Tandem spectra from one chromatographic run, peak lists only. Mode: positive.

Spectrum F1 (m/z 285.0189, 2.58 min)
> 30 %: 156.0117
5–30 %: 108.0446 110.0514 120.0351 148.0499 157.0192 158.0129 176.0913 207.0272 210.1178 234.0763 265.0845 265.2518 285.0167

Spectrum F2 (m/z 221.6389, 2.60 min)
> 30 %: 107.0489 198.0581 206.1179
5–30 %: 84.0826 105.0337 128.0518 158.9641 170.0665 178.9629 190.0622 199.0651 199.9952 202.0059 211.8289

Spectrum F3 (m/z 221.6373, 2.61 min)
> 30 %: 107.0506 199.0666
5–30 %: 81.0720 84.0794 124.0782 167.0578 174.1039 176.0629 190.0615 202.1398 206.1158 208.0759 211.0825 220.0280

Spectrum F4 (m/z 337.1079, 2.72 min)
> 30 %: 337.1039
5–30 %: 128.0712 149.0756 164.0685 205.0998 317.1505
≤ 5 %: 110.0698 124.0771 138.0882 142.0882 182.0818 197.9719 253.1033 319.0338

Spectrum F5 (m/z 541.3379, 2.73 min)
> 30 %: 541.3439
5–30 %: 206.1194 207.1242 213.1652 231.0429 338.0993 370.0317 391.1023 400.0803 406.0791 425.2405 438.6980 479.0238 539.2432

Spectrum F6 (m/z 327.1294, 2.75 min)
> 30 %: 327.1311
5–30 %: 123.0437 124.0778 132.0464 191.7971 205.0755 221.0451 238.1247 253.0684 253.1021 269.0312 280.9016 285.2725 315.9797

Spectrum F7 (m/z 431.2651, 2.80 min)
> 30 %: 307.1874 431.2647
5–30 %: 112.0723 114.0898 147.0936 195.1100 196.1158 207.1157 221.1270 248.1205 262.1867 306.1779 308.1938 429.2518

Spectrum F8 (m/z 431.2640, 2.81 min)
> 30 %: 307.1898 429.2497 431.2646
5–30 %: 180.1030 221.1249 308.1881
≤ 5 %: 149.1071 176.0889 193.0961 195.1153 207.1154 248.1563 262.1906 306.1838

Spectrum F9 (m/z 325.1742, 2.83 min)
> 30 %: 124.0764
5–30 %: 138.0938 164.0699 166.0890 182.0769 184.0723 184.0987 307.1693 308.1450 309.0948 323.1929
≤ 5 %: 96.0818 126.0910 306.1398

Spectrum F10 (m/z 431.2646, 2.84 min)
> 30 %: 307.1888 431.2655
5–30 %: 195.1123 308.1932 429.2496
≤ 5 %: 149.1064 166.0867 193.1073 207.1115 221.1265 248.1509 262.1894 306.1755 429.2059

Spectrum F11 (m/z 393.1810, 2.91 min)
> 30 %: 271.1201 272.1261 393.1794
5–30 %: 182.0884 192.0341 210.0436 211.1025 212.1071 226.1254 227.1256 238.0389 256.0493 363.1213 364.1240

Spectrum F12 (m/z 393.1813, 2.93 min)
> 30 %: 271.1204 393.1824
5–30 %: 197.0813 210.0940 212.1044 226.1235 256.0488 272.1305 363.1247
≤ 5 %: 196.0798 207.1084 227.1276 228.0558 364.1286

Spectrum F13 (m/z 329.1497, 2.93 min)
> 30 %: 329.1475
5–30 %: 132.0414 137.0597 149.0573 205.0676 206.0787
≤ 5 %: 169.1371 185.0979 188.0672 204.0617 205.0938 237.2515 312.0879 327.2908

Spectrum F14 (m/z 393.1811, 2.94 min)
> 30 %: 271.1199 272.1271 393.1804
5–30 %: 212.1060 226.1234
≤ 5 %: 120.0848 180.1047 196.0771 197.0829 210.0906 211.1006 213.1105 227.1255 256.0485

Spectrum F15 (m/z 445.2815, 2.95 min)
> 30 %: 321.2043 445.2809
5–30 %: 180.1019 207.1129 221.1285 320.1965 322.2082 443.2646
≤ 5 %: 149.1071 193.0957 195.1125 208.1203 222.1299 276.2069

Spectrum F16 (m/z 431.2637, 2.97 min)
> 30 %: 307.1882 431.2659
5–30 %: 149.1104 193.1093 194.1047 195.1145 221.1276 248.1516 262.1914 274.1086 287.1176 306.1765
≤ 5 %: 168.1003 415.1996

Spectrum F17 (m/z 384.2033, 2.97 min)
> 30 %: 260.1261 384.2015
5–30 %: 178.0789 187.0954 201.1132 258.1174 261.1262 268.1773 336.0339 369.1238
≤ 5 %: 164.0741 244.1344 254.1038 382.1851

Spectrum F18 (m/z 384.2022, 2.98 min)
> 30 %: 260.1269 384.2010
5–30 %: 120.0773 201.1128 215.1288 219.1194 256.0540 259.1223 261.1370 361.2330 382.1847
≤ 5 %: 310.6613 317.1761 377.2146

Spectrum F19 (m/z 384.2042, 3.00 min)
> 30 %: 260.1247 384.2018
5–30 %: 183.1475 191.1233 201.1153 220.1326 261.1292 382.2258
≤ 5 %: 182.0791 215.1283 237.1585 252.0393 262.1504 303.1683

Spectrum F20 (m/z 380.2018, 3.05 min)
> 30 %: 180.1013 303.1703
5–30 %: 124.0773 138.0932 181.1091 192.9488 209.0884 301.1499 304.1836
≤ 5 %: 100.0165 187.0336 305.1841 343.1159 363.2004

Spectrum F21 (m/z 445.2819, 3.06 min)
> 30 %: 321.2048 445.2820
5–30 %: 126.0902 180.1002 195.1134 207.1119 221.1301 276.2042 320.1960 322.2067
≤ 5 %: 163.1225 193.0931 222.1324 301.1523

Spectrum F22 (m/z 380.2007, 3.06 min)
> 30 %: 180.1037 303.1707
5–30 %: 120.0823 124.0734 166.0906 179.0921 181.1057 183.1482 300.1044 304.1737 313.2107 372.7224
≤ 5 %: 119.0490 149.0645

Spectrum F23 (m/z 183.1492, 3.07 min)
> 30 %: 156.1359 183.1466
5–30 %: 77.0083 97.9659 113.9596 119.0346 131.9804 136.0779 141.9583 143.0899 155.8692 157.1393 159.9717 164.0679

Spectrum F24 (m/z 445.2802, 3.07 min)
> 30 %: 321.2038 445.2805
5–30 %: 126.0934 147.0938 180.1033 195.1122 206.0919 207.1155 221.1251 276.2081 303.1654 321.1295 322.2090 443.2506

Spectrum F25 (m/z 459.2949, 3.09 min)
> 30 %: 335.2224 457.2863 459.2934
5–30 %: 144.1024 180.0981 196.1216 207.1112 221.1260 303.1752 304.1498 321.1073 336.2307 371.1604 457.2415

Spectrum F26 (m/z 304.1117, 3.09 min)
> 30 %: 180.1004
5–30 %: 122.0577 124.0761 128.9865 135.1047 136.0996 138.0898 164.0745 181.0974 257.1324 258.1163 285.1365 286.1318 296.1700

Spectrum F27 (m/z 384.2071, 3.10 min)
> 30 %: 260.1263 384.2028
5–30 %: 147.0923 180.0997 182.0572 185.0042 186.1020 201.1147 245.1013 259.1305 261.1333 295.3233 334.0863 345.1286

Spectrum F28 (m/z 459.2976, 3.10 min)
> 30 %: 335.2189 459.2965
5–30 %: 207.1178 221.1266 252.1194 261.1595 262.1839 290.2189 309.1771 318.2127 334.2158 336.2264 375.0695 443.2428

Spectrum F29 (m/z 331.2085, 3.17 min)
> 30 %: 331.2093
5–30 %: 149.0602 329.1936
≤ 5 %: 85.0704 132.0945 151.0943 154.0719 175.1352 207.1117 208.0509 213.0902 224.1249 277.0226 297.0992

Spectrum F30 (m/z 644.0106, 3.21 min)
> 30 %: 644.0193
5–30 %: 120.0816 189.0368 271.0842 312.0581 319.1704 343.1599 346.7556 472.5397 527.5913 622.0415 640.9906 641.3283 642.3196

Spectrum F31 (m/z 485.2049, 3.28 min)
> 30 %: 243.0852 378.1546 379.1569
5–30 %: 195.1125 198.0662 199.0724 244.0884 257.1049 286.1125 303.1694 327.0416 345.1551 349.1380 378.1104

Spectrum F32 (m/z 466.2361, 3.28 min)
> 30 %: 211.1212 344.1741 466.2320
5–30 %: 120.0816 166.0861 212.1304 269.1262 272.1411 283.1454 284.1538 285.1616 303.1736 343.1642 345.1801

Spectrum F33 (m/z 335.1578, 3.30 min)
> 30 %: 257.1276 285.1225 303.1338
5–30 %: 124.0785 180.1039 201.1409 210.1098 213.0686 213.1079 227.0809 229.1346 230.1430 243.1108 304.1371

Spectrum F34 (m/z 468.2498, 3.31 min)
> 30 %: 285.1603 344.1731 466.2347 468.2483
5–30 %: 197.1082 211.1217 269.1244 270.1350 271.1426 286.1666 343.1650 345.1745
≤ 5 %: 212.1319 225.1360

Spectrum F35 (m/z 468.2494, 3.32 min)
> 30 %: 285.1596 343.1658 344.1711 345.1753 468.2498
5–30 %: 211.1205 225.1384 269.1289 270.1378 271.1411 286.1619 466.2341
≤ 5 %: 212.1284 346.1802

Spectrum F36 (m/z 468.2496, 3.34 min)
> 30 %: 285.1600 344.1728 468.2488
5–30 %: 211.1228 225.1410 269.1264 270.1367 271.1439 343.1659 345.1750 466.2367
≤ 5 %: 212.1305 226.1437 286.1612

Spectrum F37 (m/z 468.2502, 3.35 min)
> 30 %: 344.1724 468.2503
5–30 %: 211.1233 212.1288 271.1460 285.1586 343.1666 345.1756 466.2326
≤ 5 %: 225.1380 226.1403 270.1361 283.1456 286.1628

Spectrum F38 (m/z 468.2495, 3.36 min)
> 30 %: 344.1731 468.2502
5–30 %: 211.1232 212.1302 269.1294 285.1599 286.1636 343.1640 345.1776 466.2358
≤ 5 %: 225.1383 270.1383 271.1425 283.1391

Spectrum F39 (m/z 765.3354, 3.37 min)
> 30 %: 519.1949 520.2029 765.3317
5–30 %: 343.1595 364.0558 480.1254 641.2569 642.2552 763.3179
≤ 5 %: 283.1479 311.9195 355.1116 640.2451 672.7405

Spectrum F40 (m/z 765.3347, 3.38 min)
> 30 %: 519.1985 765.3361
5–30 %: 180.1046 343.1647 480.1132 501.1890 520.1992 521.2061 641.2488 763.3196
≤ 5 %: 385.1729 640.2350 642.2809 718.0681

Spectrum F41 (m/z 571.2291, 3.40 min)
> 30 %: 448.1614 449.1595
5–30 %: 88.0468 177.1042 242.9163 272.1328 298.1567 327.9737 419.7155 430.1603 450.1705 523.0717 568.3425 571.2219

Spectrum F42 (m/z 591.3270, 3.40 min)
> 30 %: 343.1646
5–30 %: 258.1463 284.0994 299.1459 320.1245 341.1520 342.1717 344.1680 348.1709 422.1996 433.1744 499.6704 515.4135 589.2916

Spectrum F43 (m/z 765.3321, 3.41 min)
> 30 %: 519.1968 765.3339
5–30 %: 343.1649 385.1797 520.2028 763.3162
≤ 5 %: 164.0728 386.1840 501.1864 519.1382 521.2088 641.2467 642.2651 643.2703

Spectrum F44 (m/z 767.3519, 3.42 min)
> 30 %: 519.1987 765.3345 767.3499
5–30 %: 343.1635 385.1805 501.1863 520.2017 642.2624
≤ 5 %: 164.0686 180.1008 283.1469 344.1711 521.1945 764.3243

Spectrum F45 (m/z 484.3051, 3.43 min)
> 30 %: 484.3068
5–30 %: 303.1712 349.1254 361.1365
≤ 5 %: 166.0877 173.1334 196.1168 221.0197 356.1639 374.1940 406.2715 409.1020 410.0262 466.2869

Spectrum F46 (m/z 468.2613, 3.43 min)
> 30 %: 285.1587 344.1743
5–30 %: 180.1020 211.1232 212.1293 225.1363 270.1381 271.1429 283.1422 286.1619 343.1638 345.1756 346.1812 466.2294

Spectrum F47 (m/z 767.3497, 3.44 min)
> 30 %: 519.1982 520.2014 765.3364 767.3505
5–30 %: 343.1662 385.1770 642.2662 643.2767
≤ 5 %: 164.0696 501.1817 520.1268 521.1971 763.3225 764.3328

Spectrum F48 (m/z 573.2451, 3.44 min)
> 30 %: 448.1552
5–30 %: 198.0924 254.1244 255.1139 272.1282 273.1310 403.6559 430.1478 449.1710 540.3057 551.9263 555.2319 571.3088 573.2432

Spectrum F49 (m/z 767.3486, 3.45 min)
> 30 %: 519.1974 520.2010 765.3380 767.3509
5–30 %: 343.1641 385.1755
≤ 5 %: 271.1194 307.1405 344.1703 501.1909 521.2018 642.2666 643.2669 644.2839

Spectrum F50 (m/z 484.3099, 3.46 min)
> 30 %: 484.3039
5–30 %: 123.0577 124.0753 179.0936 180.1015 184.2393 273.1528 287.0595 303.1722 330.1632 359.1552 430.0792 465.1980 482.2920

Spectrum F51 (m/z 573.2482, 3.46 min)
> 30 %: 448.1640 449.1583
5–30 %: 226.1302 231.0037 231.9765 272.1267 316.1508 423.2902 430.1503 431.1628 450.1609 469.1548 489.1491 571.3041

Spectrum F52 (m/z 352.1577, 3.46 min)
> 30 %: 86.1013 124.0765 164.0684 180.0958 206.1158 245.1224 291.1230 292.1008 294.0873 308.1362 322.1052 323.1008 336.1244 337.1300

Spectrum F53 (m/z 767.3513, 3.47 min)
> 30 %: 519.1973 765.3367 767.3506
5–30 %: 343.1670 385.1758 501.1883 520.2008 521.2073
≤ 5 %: 164.0666 225.1374 344.1739 473.2016 642.2687 644.2795

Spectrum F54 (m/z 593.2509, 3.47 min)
> 30 %: 343.1667 468.1686 591.3188
5–30 %: 151.0395 166.0876 180.1037 291.1659 303.0815 303.1677 304.0909 316.1205 327.3277 344.1694 593.2516

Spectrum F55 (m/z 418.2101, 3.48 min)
> 30 %: 294.1372 418.2159
5–30 %: 220.0934 235.1218 249.1382 250.1532 295.1379 416.3004
≤ 5 %: 120.0808 208.1277 219.0860 273.1234 299.1799 416.3512

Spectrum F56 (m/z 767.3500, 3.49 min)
> 30 %: 519.1960 765.3348 767.3505
5–30 %: 211.1251 225.1376 343.1700 501.1877 520.1998 642.2695
≤ 5 %: 164.0692 344.1701 385.1712 519.1289 520.1284

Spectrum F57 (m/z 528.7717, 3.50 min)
> 30 %: 528.7742
5–30 %: 163.0609 457.2065
≤ 5 %: 115.0388 133.0501 145.0518 147.1158 164.0647 208.0512 255.2107 272.1338 416.3528 520.2657 526.2658

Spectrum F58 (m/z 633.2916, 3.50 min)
> 30 %: 376.1675 508.2083 509.2173 631.2891 633.2892
5–30 %: 264.1027 330.1590 420.6691 436.1871 450.2023 465.2207 510.2168 567.5706 616.2960

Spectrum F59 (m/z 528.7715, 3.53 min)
> 30 %: 528.7735
5–30 %: 519.7699
≤ 5 %: 149.0602 163.0573 184.0819 283.1164 329.1370 351.6700 416.3623 454.7278 479.1480 503.2146 523.9589 527.2420

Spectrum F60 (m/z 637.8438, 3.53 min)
> 30 %: 180.1026 229.1541 345.1424
5–30 %: 226.1115 230.1579 301.1519 303.1681 378.1333 435.2617 498.2336 509.2039 583.2617 634.3081 635.2369

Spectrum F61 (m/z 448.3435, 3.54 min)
> 30 %: 273.2256 430.3311 431.3291 448.3457
5–30 %: 128.0745 189.0311 253.1618 307.2355 335.1021 377.1045 384.1187 405.2330 421.2026 432.3364

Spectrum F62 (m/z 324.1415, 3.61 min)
> 30 %: 125.0835 126.0905 324.1427
5–30 %: 96.0816 124.0740 164.0639 180.1053 194.1760 249.1615 258.1582 273.0955 311.1195 315.0840 315.1331

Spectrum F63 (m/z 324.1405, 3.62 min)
> 30 %: 324.1388
5–30 %: 94.0756 123.0653 124.0748 125.0836 182.0921 187.0800 205.0416 206.0824 210.1651 314.1365 315.1363 315.3168 322.1010

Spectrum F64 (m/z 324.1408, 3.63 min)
> 30 %: 125.0839 324.1426
5–30 %: 115.0076 124.0764 126.0947 164.0700 170.9998 192.0553 244.0943 254.1039 293.1185 308.3339 314.1313 315.1393

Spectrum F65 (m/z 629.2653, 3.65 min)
> 30 %: 343.1691 399.1221 401.1352 591.3234 629.2692
5–30 %: 302.1559 381.1143 387.1265 400.1331 506.1935 507.1910 524.2025 592.3215 627.2518

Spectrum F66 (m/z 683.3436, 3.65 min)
> 30 %: 435.1920 683.3463
5–30 %: 180.1058 303.1413 317.1674 343.1653 375.1699 399.1296 436.1917 437.1906 591.3239 681.3244
≤ 5 %: 310.1201 627.2401

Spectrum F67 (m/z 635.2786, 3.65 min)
> 30 %: 343.1412 343.1638 387.1299 635.2820
5–30 %: 180.1010 344.1432 345.1671 365.1513 388.1362 389.1348 591.3146 592.3229 613.2977 633.2782

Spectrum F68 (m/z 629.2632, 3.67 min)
> 30 %: 343.1670 399.1220 400.1318 401.1392 506.1893 629.2679
5–30 %: 316.1244 355.1394 381.1134 382.1313 589.3095 591.3247 622.0216 627.2565

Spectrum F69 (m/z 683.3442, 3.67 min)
> 30 %: 435.1901 436.1924 683.3455
5–30 %: 164.0695 304.1625 328.1328 337.1090 343.1666 353.1113 361.1524 362.1499 375.1682 629.2682 681.3205

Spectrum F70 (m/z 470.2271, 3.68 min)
> 30 %: 345.1451
5–30 %: 180.1034 285.1575 286.1642 324.1505 343.1677 344.1015 344.1710 346.1480 468.2107 468.2513 470.2281
≤ 5 %: 211.1351 410.7935

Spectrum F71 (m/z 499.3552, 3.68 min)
> 30 %: 499.3547
5–30 %: 183.1162 215.1462 317.1869 375.1568
≤ 5 %: 166.0869 283.2432 317.0601 343.1404 345.1453 373.1742 413.9819 453.0508 465.2222

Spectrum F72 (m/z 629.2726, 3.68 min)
> 30 %: 343.1663 399.1232 506.1967 629.2667
5–30 %: 301.1612 319.1676 344.1711 381.1264 387.1234 400.1233 401.1316 507.1991 591.3143 627.2343

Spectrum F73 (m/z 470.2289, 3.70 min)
> 30 %: 344.1750 345.1445 468.2503
5–30 %: 180.1029 213.1037 213.1329 268.1111 285.1644 286.1661 299.1383 317.1541 346.1460 468.2119 470.2305

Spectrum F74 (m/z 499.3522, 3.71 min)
> 30 %: 499.3536
5–30 %: 183.1177 210.1428 266.1895 267.0639 273.1536 301.1555 447.2519
≤ 5 %: 142.0485 173.9655 226.1257 342.1875 365.2831 374.6889

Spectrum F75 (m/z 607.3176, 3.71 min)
> 30 %: 317.1502
5–30 %: 180.1017 301.1569 303.1666 315.1351 318.1548 343.1627 365.1464 465.2189 480.2126 482.2300 591.3195 605.3005 607.3201

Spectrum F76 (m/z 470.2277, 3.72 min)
> 30 %: 345.1438
5–30 %: 266.1185 285.1623 344.1719 346.1453 468.2530 470.2296
≤ 5 %: 133.1004 166.0521 211.1202 215.1425 256.1301 265.1285 317.1511

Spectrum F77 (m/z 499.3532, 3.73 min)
> 30 %: 499.3531
5–30 %: 115.0978 124.0762 187.0283 266.1986 294.0112 296.0757 328.0456 379.2741 399.2628 414.1945 440.3252 450.1814 469.7025

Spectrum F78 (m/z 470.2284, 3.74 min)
> 30 %: 345.1445
5–30 %: 180.1007 285.1569 344.1741 346.1464 347.1566 468.2452 470.2325
≤ 5 %: 271.1441 273.1184 284.1100 284.1270 318.1562 468.3099

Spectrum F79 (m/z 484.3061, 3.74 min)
> 30 %: 484.3070
5–30 %: 107.0924 110.0914 124.0768 195.1171 305.1290 331.1721 358.1514 359.1235 359.1605 360.1075 361.1758 453.0046 482.2190

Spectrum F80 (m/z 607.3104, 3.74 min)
> 30 %: 301.1531 317.1498 607.3120
5–30 %: 180.1028 257.1326 302.1580 303.1700 315.1375 318.1515 343.1655 466.2308 482.1454 482.2283 605.2865

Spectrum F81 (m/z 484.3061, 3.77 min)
> 30 %: 484.3048
5–30 %: 180.1043 234.1417 468.2905 482.2282
≤ 5 %: 206.1183 221.1410 260.1724 272.1234 321.0780 348.0754 359.1674 453.1652 466.2988

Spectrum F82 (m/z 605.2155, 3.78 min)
> 30 %: 180.1024 301.1564 303.1706 317.1518 330.0977 482.1432 605.2146
5–30 %: 302.1581 304.1679 328.0851 357.1455 481.1377 482.2332 484.2507

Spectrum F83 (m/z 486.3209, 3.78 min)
> 30 %: 484.3071 486.3243
5–30 %: 183.1185 353.2497 371.2578
≤ 5 %: 121.1024 169.1043 182.1177 233.1461 305.1332 311.2083 356.1757 452.2126 470.2278

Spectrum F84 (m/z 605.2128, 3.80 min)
> 30 %: 180.1017 301.1547 330.0938 482.2298 605.2132
5–30 %: 181.1070 270.0737 287.1386 303.1664 317.1493 328.0786 464.2176 481.1374 603.1912

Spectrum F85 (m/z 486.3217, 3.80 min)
> 30 %: 484.3035 486.3226
≤ 5 %: 131.0843 140.0685 157.1033 185.1279 210.1367 332.1586 352.2296 357.0835 359.1712 406.1104 469.3232 484.1936

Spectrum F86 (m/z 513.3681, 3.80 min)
> 30 %: 513.3704
5–30 %: 117.0699 166.0886 383.2238 462.2718 463.2687 480.2815 498.3007
≤ 5 %: 181.1063 198.1293 272.1222 311.1956 321.1180 343.1612

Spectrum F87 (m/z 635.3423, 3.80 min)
> 30 %: 387.1908 635.3420
5–30 %: 271.1438 333.1823 343.1711 346.1922 388.1894 465.2294 510.2578 511.2648 589.3018 632.3297 633.2425 633.3286

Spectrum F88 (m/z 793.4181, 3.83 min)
> 30 %: 272.1286 397.2114
5–30 %: 273.1312 398.2136
≤ 5 %: 166.0864 212.1040 213.1107 257.1012 258.1104 274.1373 291.1678 395.1939 397.1466 419.1913

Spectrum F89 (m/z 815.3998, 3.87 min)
> 30 %: 419.1943
5–30 %: 294.1089 420.1971 421.2020
≤ 5 %: 188.0655 272.1304 295.1154 815.4029

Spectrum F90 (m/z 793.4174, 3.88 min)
> 30 %: 272.1285 397.2099
5–30 %: 273.1334 398.2144
≤ 5 %: 166.0844 343.1068 343.6835 363.1402 369.1442 397.1559 419.1976 453.1531 501.6940 547.2217

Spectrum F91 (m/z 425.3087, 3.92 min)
> 30 %: 302.1382
5–30 %: 117.0901 166.0839 233.1725 287.1145 302.0857 303.1508
≤ 5 %: 175.1331 180.0995 226.1185 245.1284 344.0403 349.2073 423.1349

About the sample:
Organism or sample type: Homo sapiens
Acquired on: impact
Material: feces
Method: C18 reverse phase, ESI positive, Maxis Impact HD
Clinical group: healthy
Extract: ethanol-water (9:1)
Time: day 6
Data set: Malawi Legume Study
